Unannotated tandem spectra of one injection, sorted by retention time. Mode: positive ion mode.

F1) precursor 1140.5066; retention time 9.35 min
146.9778 [5] 226.9617 [5] 605.5291 [5] 627.5311 [6] 751.5147 [17]
752.5156 [7] 753.5603 [5] 782.5428 [5] 796.5950 [13] 808.5306 [6]
808.5765 [8] 810.6021 [100] 811.5496 [20] 811.6025 [54] 812.5984 [14]
813.5914 [5] 868.4843 [5] 868.5401 [8] 869.5426 [6] 878.5413 [10]
879.5816 [7] 880.5715 [5]

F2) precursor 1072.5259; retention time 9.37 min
146.9837 [13] 184.0747 [6] 606.5526 [6] 627.5158 [12] 628.5374 [9]
751.3217 [6] 751.4716 [8] 751.5339 [23] 752.5383 [7] 784.5624 [6]
796.5434 [8] 796.5953 [6] 808.5212 [8] 808.5998 [9] 810.3022 [6]
810.3766 [8] 810.5999 [100] 811.5003 [6] 811.6066 [62] 812.5377 [7]
812.6076 [24] 868.5745 [10]

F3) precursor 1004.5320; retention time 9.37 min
146.9513 [8] 146.9830 [23] 184.0769 [11] 216.9200 [5] 492.3205 [5]
605.5551 [7] 627.5398 [23] 628.5278 [15] 751.5329 [26] 752.5184 [11]
785.5665 [8] 796.5497 [10] 796.5869 [8] 797.5712 [12] 808.5986 [6]
809.5698 [5] 810.3989 [8] 810.4562 [8] 810.5979 [100] 811.5970 [50]
812.6005 [23] 878.5674 [5]

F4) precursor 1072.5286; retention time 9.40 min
146.9827 [24] 184.0544 [7] 184.0745 [11] 523.3755 [6] 605.5590 [6]
627.5352 [20] 628.5242 [6] 751.4571 [10] 751.5370 [18] 752.5273 [12]
796.5904 [10] 797.5903 [6] 808.5772 [9] 809.5874 [7] 810.4218 [9]
810.5946 [100] 811.5091 [8] 811.5986 [42] 812.5618 [15] 812.5980 [13]
852.5990 [6] 878.5952 [8]

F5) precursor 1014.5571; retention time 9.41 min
146.9811 [26] 605.5365 [8] 627.5209 [17] 628.5343 [11] 751.4197 [5]
751.5279 [28] 752.5287 [12] 753.5246 [5] 808.5969 [6] 810.3733 [4]
810.4219 [6] 810.5942 [100] 811.4845 [6] 811.6015 [44] 812.6064 [19]
878.5874 [7] 879.5815 [4]

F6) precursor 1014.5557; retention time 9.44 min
146.9825 [21] 605.5580 [6] 627.5327 [13] 628.5258 [4] 749.5070 [4]
751.5250 [22] 752.4736 [4] 752.5295 [14] 810.5958 [100] 811.4536 [5]
811.6014 [51] 812.5513 [5] 812.6055 [11] 878.5795 [7]

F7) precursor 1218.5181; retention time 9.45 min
146.9830 [8] 226.9422 [6] 751.4802 [11] 751.5284 [14] 752.5226 [8]
782.5420 [7] 796.5913 [11] 797.6053 [6] 808.4590 [5] 808.5956 [11]
809.5802 [9] 810.3834 [7] 810.4308 [11] 810.5968 [100] 811.4232 [4]
811.5980 [41] 812.6008 [17] 824.6732 [6] 833.6089 [6] 878.4392 [6]
878.5803 [16] 879.5895 [11]

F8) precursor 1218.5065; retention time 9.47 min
146.9822 [20] 164.9885 [5] 184.0717 [4] 331.2410 [5] 467.2654 [4]
627.5309 [7] 749.5095 [4] 751.5078 [14] 752.4486 [5] 784.5827 [11]
785.5825 [5] 796.5490 [6] 808.5839 [6] 809.6041 [7] 810.4127 [8]
810.6008 [100] 811.5981 [49] 812.5973 [16] 813.5180 [4] 823.6496 [4]
878.5900 [12] 879.5748 [7]

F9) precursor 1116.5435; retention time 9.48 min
109.0687 [7] 218.9224 [5] 751.4757 [7] 782.5638 [14] 784.5499 [10]
784.5831 [12] 808.5856 [7] 810.3193 [5] 810.5969 [100] 811.4714 [10]
811.6030 [35] 812.5436 [8] 812.6002 [14] 852.5751 [8] 868.5604 [6]
878.5889 [12] 879.5873 [15] 936.5707 [5] 946.5843 [7] 1073.5521 [5]

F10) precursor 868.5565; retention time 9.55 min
146.9811 [100] 164.9594 [6] 164.9889 [7] 200.9489 [7] 216.9277 [9]
226.9495 [10] 265.2528 [7] 270.9742 [10] 605.5518 [29] 606.5634 [9]
627.4526 [12] 627.5298 [33] 628.5374 [20] 751.5157 [42] 752.5242 [20]
796.5877 [8] 797.5195 [7] 797.6059 [9] 809.5970 [8] 810.5912 [93]
811.6049 [39] 812.6086 [12]

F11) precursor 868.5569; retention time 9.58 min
146.9816 [100] 164.9942 [7] 216.9145 [6] 336.9308 [8] 605.5401 [19]
606.5439 [6] 627.4730 [7] 627.5365 [36] 628.5258 [13] 751.4162 [10]
751.5266 [44] 752.4709 [8] 752.5279 [27] 797.5823 [8] 808.5729 [6]
810.3853 [10] 810.4380 [10] 810.5931 [84] 811.4553 [7] 811.6006 [43]
812.6049 [14] 868.5518 [14]

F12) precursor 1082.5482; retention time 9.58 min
146.9831 [23] 164.9884 [4] 421.2401 [4] 627.5013 [8] 627.5446 [11]
628.5432 [6] 751.5323 [20] 752.5253 [8] 808.5250 [5] 808.5880 [5]
809.5776 [5] 810.5948 [100] 811.4659 [5] 811.5198 [12] 811.5869 [39]
812.5725 [8] 812.6095 [12] 878.5947 [9]

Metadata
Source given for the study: animalia
Acquired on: maXis
Preparation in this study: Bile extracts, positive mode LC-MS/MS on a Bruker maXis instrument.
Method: positive mode LC-MS/MS, maXis
Material: bile
Data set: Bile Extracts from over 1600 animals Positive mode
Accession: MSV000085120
